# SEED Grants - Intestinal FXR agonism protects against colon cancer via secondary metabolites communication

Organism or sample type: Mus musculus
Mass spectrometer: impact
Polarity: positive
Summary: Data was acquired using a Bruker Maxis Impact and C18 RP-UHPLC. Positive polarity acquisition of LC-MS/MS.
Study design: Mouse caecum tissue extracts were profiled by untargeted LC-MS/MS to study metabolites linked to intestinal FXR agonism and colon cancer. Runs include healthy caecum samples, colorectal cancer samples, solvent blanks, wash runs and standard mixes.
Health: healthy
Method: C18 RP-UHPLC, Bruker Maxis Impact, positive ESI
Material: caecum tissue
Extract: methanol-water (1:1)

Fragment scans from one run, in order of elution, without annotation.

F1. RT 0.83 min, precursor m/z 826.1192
622.029 = 100, 188.071 = 30,
623.033 = 13, 205.097 = 9,
189.073 = 3, 146.059 = 3,
624.035 = 2

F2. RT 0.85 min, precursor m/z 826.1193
622.029 = 100, 188.070 = 31,
623.032 = 12, 205.097 = 8,
189.073 = 3, 146.059 = 3

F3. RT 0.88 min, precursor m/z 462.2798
184.133 = 100, 188.071 = 31,
279.155 = 20, 138.128 = 19,
225.122 = 15, 253.152 = 9,
185.135 = 9, 331.189 = 9,
130.085 = 9, 261.144 = 9,
146.057 = 7, 243.131 = 6,
280.155 = 6, 128.070 = 5,
204.131 = 4, 132.100 = 4,
313.181 = 4, 205.099 = 3,
173.130 = 3, 147.114 = 3,
239.133 = 3, 206.121 = 3,
130.066 = 3, 286.171 = 3,
283.166 = 2, 221.138 = 2,
251.137 = 2, 189.080 = 2,
227.139 = 2, 84.079 = 2,
269.150 = 2, 208.119 = 2,
159.095 = 2

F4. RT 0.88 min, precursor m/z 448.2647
184.133 = 100, 265.139 = 43,
138.126 = 30, 188.072 = 26,
185.139 = 17, 229.112 = 16,
261.053 = 15, 116.069 = 11,
279.064 = 10, 299.168 = 10,
201.103 = 8, 269.155 = 7,
142.048 = 6, 158.084 = 6,
154.085 = 6, 197.126 = 5,
133.097 = 5, 257.057 = 5,
132.062 = 5, 159.090 = 5,
241.123 = 5, 139.055 = 5,
115.060 = 5, 119.083 = 4,
198.071 = 4, 439.070 = 4,
175.118 = 4, 290.161 = 4,
243.047 = 4, 356.982 = 4,
305.167 = 4, 317.168 = 4,
173.092 = 4, 187.151 = 4,
88.038 = 4, 393.100 = 4

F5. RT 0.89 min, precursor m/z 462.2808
184.133 = 100, 188.071 = 41,
138.127 = 31, 279.155 = 30,
225.123 = 23, 185.137 = 21,
331.183 = 19, 130.088 = 15,
243.132 = 13, 146.061 = 10,
128.074 = 8, 198.111 = 8,
313.173 = 8, 227.138 = 7,
179.115 = 6, 147.115 = 6,
283.163 = 6, 173.127 = 5,
280.153 = 5, 204.124 = 5,
220.132 = 5, 269.149 = 4,
86.095 = 4, 131.087 = 4,
206.117 = 4, 184.091 = 4,
257.114 = 4, 265.146 = 4,
124.075 = 4, 253.149 = 4,
139.128 = 4, 123.048 = 4,
144.083 = 4, 332.190 = 4,
226.124 = 3, 239.146 = 3

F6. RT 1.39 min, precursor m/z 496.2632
218.117 = 100, 172.111 = 19,
279.152 = 19, 225.126 = 19,
243.134 = 18, 331.186 = 15,
120.080 = 15, 220.133 = 13,
130.088 = 13, 332.187 = 12,
118.068 = 10, 253.147 = 10,
241.094 = 9, 204.058 = 8,
410.087 = 8, 115.052 = 7,
137.105 = 7, 271.079 = 7,
298.373 = 7, 331.980 = 7,
355.117 = 7, 419.750 = 7,
204.026 = 7, 147.121 = 7,
146.059 = 7, 234.149 = 7,
208.066 = 7, 239.100 = 7,
388.964 = 7, 114.058 = 7,
270.097 = 7, 435.301 = 7,
209.124 = 6, 156.103 = 6,
282.077 = 6, 359.862 = 6

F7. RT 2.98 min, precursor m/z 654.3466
415.218 = 100, 284.124 = 54,
212.140 = 38, 155.081 = 23,
416.221 = 17, 243.134 = 16,
240.135 = 9, 397.208 = 9,
187.070 = 9, 318.166 = 6,
285.128 = 6, 302.135 = 5,
261.144 = 5, 256.129 = 4,
141.066 = 4, 417.223 = 4,
127.086 = 3, 369.213 = 3,
213.142 = 3, 113.073 = 3,
654.350 = 3, 197.129 = 3,
241.141 = 3, 195.109 = 3,
132.101 = 3, 292.162 = 2,
300.151 = 2, 328.152 = 2,
264.131 = 2, 159.077 = 2,
156.085 = 2

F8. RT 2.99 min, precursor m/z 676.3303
676.329 = 100, 563.240 = 42,
434.206 = 7, 564.247 = 6,
633.282 = 6, 536.275 = 6,
217.122 = 6, 89.075 = 6,
263.135 = 6, 545.221 = 6,
138.059 = 6, 215.145 = 5,
519.104 = 5, 643.206 = 5,
247.109 = 5, 595.247 = 5,
166.118 = 5, 388.143 = 5,
204.085 = 4, 556.151 = 4,
174.085 = 4, 456.192 = 4,
551.180 = 4, 523.662 = 4,
187.146 = 4, 413.148 = 4,
120.063 = 4, 202.067 = 4,
203.153 = 4, 211.063 = 4,
437.113 = 4, 222.152 = 4,
458.185 = 4, 520.203 = 4,
551.215 = 4, 271.043 = 4

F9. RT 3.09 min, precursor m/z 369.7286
110.072 = 100, 296.136 = 76,
195.088 = 35, 223.155 = 19,
164.120 = 17, 167.093 = 17,
178.134 = 12, 367.212 = 12,
278.124 = 11, 234.099 = 10,
250.128 = 9, 150.066 = 9,
297.136 = 9, 208.120 = 8,
122.072 = 8, 268.135 = 8,
120.080 = 8, 178.066 = 7,
111.076 = 7, 251.146 = 6,
308.170 = 6, 139.048 = 5,
116.073 = 5, 179.093 = 5,
157.129 = 4, 169.103 = 4,
128.109 = 4, 95.062 = 4,
346.220 = 4, 196.088 = 4,
214.152 = 4, 296.176 = 4,
368.197 = 4, 173.132 = 4,
191.091 = 4, 168.103 = 4

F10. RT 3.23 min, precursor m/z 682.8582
622.029 = 100, 219.150 = 12,
204.131 = 11, 242.112 = 9,
623.033 = 9, 209.091 = 9,
213.126 = 9, 120.082 = 8,
517.193 = 8, 539.997 = 8,
247.141 = 8, 349.189 = 7,
231.063 = 7, 428.212 = 6,
268.164 = 6, 197.126 = 6,
395.115 = 6, 427.110 = 6,
129.070 = 6, 515.197 = 5,
559.804 = 5, 321.069 = 5,
364.653 = 5, 238.157 = 5,
173.092 = 5, 673.286 = 5,
155.084 = 5, 244.131 = 5,
199.125 = 5, 589.681 = 5,
665.256 = 5, 520.254 = 5,
531.163 = 5, 229.158 = 4,
458.220 = 4, 301.114 = 4

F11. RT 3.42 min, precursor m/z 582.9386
201.123 = 100, 120.082 = 42,
159.091 = 29, 333.187 = 27,
175.117 = 16, 158.090 = 16,
217.119 = 14, 257.158 = 14,
283.144 = 12, 141.101 = 12,
418.200 = 12, 314.130 = 11,
288.085 = 11, 401.163 = 11,
344.146 = 10, 296.127 = 10,
229.116 = 10, 136.075 = 10,
345.150 = 9, 509.199 = 9,
173.135 = 9, 420.223 = 9,
199.140 = 9, 304.115 = 8,
316.153 = 8, 265.120 = 8,
172.113 = 8, 219.147 = 8,
274.119 = 8, 217.085 = 8,
486.264 = 7, 248.151 = 7,
284.172 = 7, 213.125 = 7,
357.205 = 7, 216.104 = 7

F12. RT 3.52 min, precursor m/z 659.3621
242.149 = 100, 131.117 = 41,
229.155 = 34, 225.125 = 30,
86.097 = 25, 442.277 = 24,
208.097 = 22, 214.156 = 20,
571.315 = 12, 120.080 = 11,
473.218 = 10, 443.278 = 10,
579.396 = 9, 196.144 = 9,
228.098 = 9, 221.129 = 9,
197.133 = 8, 341.186 = 8,
277.116 = 8, 132.122 = 8,
173.125 = 7, 166.088 = 7,
230.159 = 7, 169.135 = 7,
249.119 = 7, 355.235 = 7,
308.142 = 6, 375.175 = 6,
593.812 = 6, 240.132 = 6,
343.168 = 6, 169.056 = 6,
243.149 = 5, 226.124 = 5,
87.100 = 5, 112.090 = 5

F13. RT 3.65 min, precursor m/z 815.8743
233.163 = 100, 261.159 = 95,
147.075 = 86, 310.139 = 83,
136.075 = 79, 636.261 = 72,
327.130 = 57, 120.082 = 51,
130.049 = 43, 374.243 = 40,
445.169 = 37, 244.095 = 32,
213.087 = 31, 619.235 = 29,
328.133 = 25, 250.118 = 24,
345.147 = 24, 537.306 = 24,
637.262 = 22, 262.167 = 21,
462.202 = 21, 490.193 = 21,
137.079 = 19, 311.147 = 18,
735.340 = 18, 491.192 = 17,
601.227 = 16, 459.183 = 16,
233.092 = 15, 234.168 = 15,
442.170 = 14, 230.077 = 14,
278.116 = 14, 185.094 = 13,
620.243 = 13, 361.156 = 13

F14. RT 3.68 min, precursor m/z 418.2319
294.157 = 100, 193.096 = 90,
249.159 = 45, 418.229 = 38,
205.097 = 26, 293.150 = 26,
194.099 = 14, 180.100 = 11,
295.156 = 11, 166.084 = 10,
321.182 = 10, 250.164 = 10,
248.152 = 9, 319.165 = 8,
162.095 = 7, 147.098 = 6,
275.124 = 6, 170.059 = 6,
224.127 = 6, 131.084 = 5,
208.131 = 5, 233.093 = 5,
120.077 = 5, 148.080 = 5,
173.987 = 5, 132.078 = 4,
149.018 = 4, 133.052 = 4,
165.102 = 4, 158.057 = 4,
149.102 = 4, 373.230 = 4,
280.104 = 4, 113.064 = 4,
181.101 = 4, 309.132 = 4

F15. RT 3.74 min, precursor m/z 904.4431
904.443 = 100, 185.127 = 55,
658.327 = 53, 510.252 = 49,
589.225 = 41, 361.117 = 39,
157.134 = 36, 720.323 = 36,
343.162 = 36, 298.212 = 33,
773.343 = 33, 527.282 = 28,
641.295 = 25, 476.144 = 22,
887.427 = 20, 246.090 = 20,
344.091 = 20, 757.333 = 19,
565.300 = 17, 230.074 = 17,
482.260 = 17, 511.267 = 16,
414.198 = 16, 344.166 = 16,
360.189 = 16, 415.129 = 16,
702.317 = 16, 413.240 = 16,
582.326 = 16, 446.209 = 15,
493.207 = 15, 229.120 = 14,
247.071 = 14, 775.349 = 13,
886.412 = 13, 572.204 = 13

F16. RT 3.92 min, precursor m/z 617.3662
217.133 = 100, 540.007 = 91,
351.958 = 34, 477.995 = 33,
419.205 = 31, 245.132 = 28,
598.322 = 27, 235.119 = 25,
353.948 = 25, 359.160 = 24,
558.011 = 24, 457.975 = 24,
103.052 = 24, 178.096 = 23,
531.676 = 23, 302.136 = 22,
250.113 = 22, 323.148 = 22,
526.234 = 22, 415.979 = 21,
231.071 = 21, 311.955 = 21,
138.047 = 21, 281.110 = 21,
386.172 = 21, 592.264 = 21,
519.621 = 21, 167.116 = 20,
315.111 = 20, 318.177 = 20,
331.953 = 20, 390.203 = 20,
520.200 = 20, 254.146 = 20,
428.012 = 20, 128.073 = 20

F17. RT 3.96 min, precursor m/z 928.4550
805.421 = 100, 806.426 = 32,
692.334 = 21, 216.100 = 18,
777.433 = 14, 318.133 = 12,
523.220 = 11, 248.124 = 11,
586.294 = 11, 482.207 = 10,
382.211 = 10, 693.334 = 9,
454.238 = 9, 317.148 = 9,
565.304 = 8, 217.103 = 8,
501.279 = 8, 239.109 = 8,
546.358 = 8, 507.330 = 7,
778.445 = 7, 425.179 = 7,
727.291 = 7, 807.407 = 7,
230.117 = 7, 670.290 = 6,
325.186 = 6, 189.069 = 6,
609.316 = 6, 212.112 = 6,
383.207 = 6, 804.382 = 6,
115.088 = 5, 520.192 = 5,
728.706 = 5, 335.152 = 5

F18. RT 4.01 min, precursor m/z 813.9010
805.417 = 100, 692.335 = 55,
212.104 = 48, 806.413 = 42,
120.081 = 37, 664.344 = 26,
262.120 = 25, 482.199 = 22,
807.425 = 22, 325.194 = 20,
365.183 = 19, 239.110 = 17,
586.293 = 15, 110.072 = 14,
804.361 = 13, 579.247 = 13,
693.339 = 13, 425.170 = 12,
339.200 = 12, 569.279 = 12,
695.865 = 12, 161.076 = 12,
498.193 = 11, 441.180 = 11,
787.404 = 10, 696.363 = 10,
501.282 = 10, 777.437 = 10,
667.345 = 10, 788.400 = 9,
665.335 = 9, 237.090 = 9,
382.201 = 9, 565.310 = 9,
195.094 = 9, 167.080 = 9

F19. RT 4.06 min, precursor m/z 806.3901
245.077 = 100, 344.146 = 57,
773.847 = 36, 773.342 = 33,
219.152 = 26, 187.142 = 25,
227.069 = 25, 217.081 = 23,
361.187 = 20, 719.363 = 20,
199.179 = 16, 310.211 = 16,
215.136 = 16, 120.082 = 16,
411.224 = 15, 774.337 = 15,
201.122 = 15, 457.229 = 13,
375.237 = 13, 298.141 = 12,
227.178 = 12, 247.145 = 12,
345.151 = 11, 326.133 = 11,
262.118 = 11, 650.275 = 10,
412.219 = 9, 358.158 = 9,
199.072 = 9, 774.844 = 9,
274.184 = 9, 175.121 = 9,
316.154 = 8, 415.254 = 8,
197.129 = 8, 157.098 = 8

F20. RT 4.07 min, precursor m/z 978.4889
805.420 = 100, 806.422 = 36,
692.342 = 25, 693.334 = 13,
216.097 = 13, 777.418 = 12,
482.200 = 10, 807.419 = 9,
664.355 = 8, 329.175 = 8,
978.497 = 8, 586.302 = 6,
239.111 = 6, 425.181 = 6,
317.148 = 5, 354.142 = 5,
968.972 = 5, 325.182 = 5,
483.198 = 4, 769.352 = 4,
778.425 = 4, 212.111 = 4,
347.193 = 4, 622.275 = 4,
161.073 = 4, 587.307 = 4,
201.123 = 4, 230.123 = 4,
787.416 = 4, 569.267 = 4,
382.203 = 4, 919.456 = 4,
434.223 = 4, 665.354 = 4,
804.362 = 3, 694.349 = 3

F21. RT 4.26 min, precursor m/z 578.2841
337.254 = 100, 380.295 = 68,
444.293 = 62, 442.296 = 36,
319.238 = 33, 445.292 = 32,
398.307 = 26, 320.246 = 20,
227.146 = 19, 381.305 = 17,
338.254 = 14, 462.300 = 12,
295.240 = 11, 463.309 = 11,
443.298 = 10, 211.154 = 10,
108.047 = 10, 227.182 = 10,
156.081 = 9, 106.052 = 8,
446.291 = 8, 310.230 = 8,
295.202 = 7, 296.251 = 7,
355.268 = 7, 188.091 = 7,
293.226 = 7, 229.144 = 7,
228.143 = 6, 241.197 = 6,
426.293 = 6, 110.042 = 6,
416.310 = 6, 447.279 = 6,
232.133 = 6, 255.174 = 5

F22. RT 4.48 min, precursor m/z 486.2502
197.117 = 100, 196.111 = 22,
198.124 = 13, 369.240 = 5,
430.295 = 4, 183.121 = 3,
183.103 = 3, 293.214 = 3,
338.267 = 2, 173.131 = 2,
325.258 = 2, 351.227 = 2,
109.102 = 2, 319.241 = 2,
171.122 = 2, 369.199 = 2,
152.057 = 2, 209.129 = 2,
225.171 = 2

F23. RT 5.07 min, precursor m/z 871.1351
216.096 = 100, 329.182 = 59,
136.077 = 15, 330.182 = 14,
217.101 = 12, 484.287 = 11,
129.101 = 9, 188.075 = 9,
270.122 = 8, 611.264 = 8,
629.287 = 8, 341.143 = 7,
171.074 = 7, 599.287 = 7,
252.140 = 7, 312.159 = 7,
399.181 = 6, 204.087 = 6,
528.226 = 6, 467.265 = 5,
173.131 = 5, 185.128 = 5,
84.043 = 5, 837.404 = 5,
110.059 = 5, 247.141 = 5,
466.309 = 5, 687.358 = 5,
199.180 = 5, 539.265 = 5,
816.366 = 5, 227.170 = 5,
371.190 = 5, 441.172 = 5,
731.370 = 5, 843.434 = 4

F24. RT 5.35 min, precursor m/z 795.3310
409.160 = 100, 410.162 = 30,
136.076 = 11, 458.327 = 10,
407.251 = 7, 194.131 = 5,
385.190 = 5, 588.247 = 5,
129.100 = 5, 569.262 = 5,
333.164 = 5, 647.022 = 5,
448.760 = 5, 185.132 = 5,
467.248 = 4, 593.217 = 4,
459.323 = 4, 98.984 = 4,
207.084 = 4, 676.709 = 4,
546.276 = 4, 330.172 = 4,
413.187 = 4, 643.296 = 4,
714.378 = 4, 177.010 = 4,
547.259 = 4, 351.019 = 4,
233.087 = 4, 360.229 = 4,
325.142 = 4, 189.129 = 4,
420.668 = 4, 689.740 = 4,
388.188 = 4, 427.156 = 4

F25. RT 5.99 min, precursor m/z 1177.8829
357.278 = 100, 358.282 = 24,
375.288 = 11, 339.268 = 7,
785.593 = 5, 359.285 = 4,
376.289 = 4, 189.161 = 2,
215.178 = 2, 786.591 = 2

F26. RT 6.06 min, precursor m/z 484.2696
197.119 = 100, 211.134 = 73,
484.269 = 61, 198.122 = 16,
212.137 = 16, 210.127 = 12,
196.114 = 10, 469.244 = 3,
135.116 = 2, 335.257 = 2,
229.117 = 2

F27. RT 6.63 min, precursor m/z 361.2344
361.235 = 100, 249.116 = 18,
95.086 = 5, 121.102 = 5,
203.189 = 5, 359.244 = 5,
117.068 = 4, 135.075 = 4,
243.177 = 4, 230.962 = 4,
323.219 = 4, 343.196 = 4,
151.119 = 4, 188.925 = 4,
193.916 = 4, 129.071 = 4,
91.058 = 4, 149.070 = 4,
171.947 = 4, 205.101 = 4,
213.009 = 3

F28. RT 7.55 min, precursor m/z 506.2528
105.071 = 100, 249.111 = 40,
119.051 = 18, 121.066 = 15,
111.043 = 12, 106.073 = 10,
129.055 = 8, 250.113 = 8,
103.052 = 7, 203.107 = 7,
191.078 = 5, 91.054 = 4,
131.083 = 4, 159.080 = 4,
216.946 = 4, 489.246 = 3,
293.103 = 3, 83.055 = 3,
406.779 = 3, 390.945 = 3,
128.073 = 3, 157.101 = 3,
164.013 = 3, 93.068 = 3,
117.071 = 2, 220.114 = 2,
287.150 = 2, 237.051 = 2,
150.095 = 2, 185.102 = 2,
193.914 = 2, 341.885 = 2,
482.098 = 2, 149.136 = 2,
352.746 = 2, 369.164 = 2

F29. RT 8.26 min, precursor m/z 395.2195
174.990 = 100, 189.007 = 60,
148.960 = 35, 185.011 = 29,
170.995 = 29, 191.001 = 27,
176.984 = 25, 116.982 = 24,
167.037 = 24, 191.020 = 22,
173.008 = 22, 158.997 = 22,
203.019 = 21, 181.053 = 21,
177.005 = 19, 142.998 = 16,
199.027 = 16, 367.199 = 14,
149.011 = 12, 175.993 = 12,
156.977 = 12, 157.015 = 11,
187.021 = 11, 130.997 = 11,
134.997 = 11, 309.137 = 10,
331.183 = 10, 145.013 = 10,
187.009 = 10, 163.025 = 10,
201.019 = 9, 150.956 = 9,
159.031 = 9, 197.063 = 9,
153.018 = 8, 207.064 = 8

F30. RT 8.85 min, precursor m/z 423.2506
189.005 = 100, 174.991 = 77,
199.024 = 46, 203.021 = 43,
185.011 = 38, 170.996 = 35,
185.046 = 33, 191.000 = 31,
131.000 = 28, 176.986 = 28,
116.978 = 26, 167.033 = 25,
181.051 = 24, 173.011 = 24,
187.026 = 24, 179.035 = 23,
395.234 = 22, 155.035 = 21,
145.021 = 20, 229.059 = 18,
158.973 = 18, 149.012 = 18,
158.994 = 18, 223.103 = 17,
377.219 = 17, 195.068 = 17,
140.984 = 16, 197.062 = 15,
157.014 = 14, 160.969 = 14,
179.005 = 13, 172.987 = 13,
153.021 = 12, 219.029 = 11,
341.188 = 11, 201.018 = 10
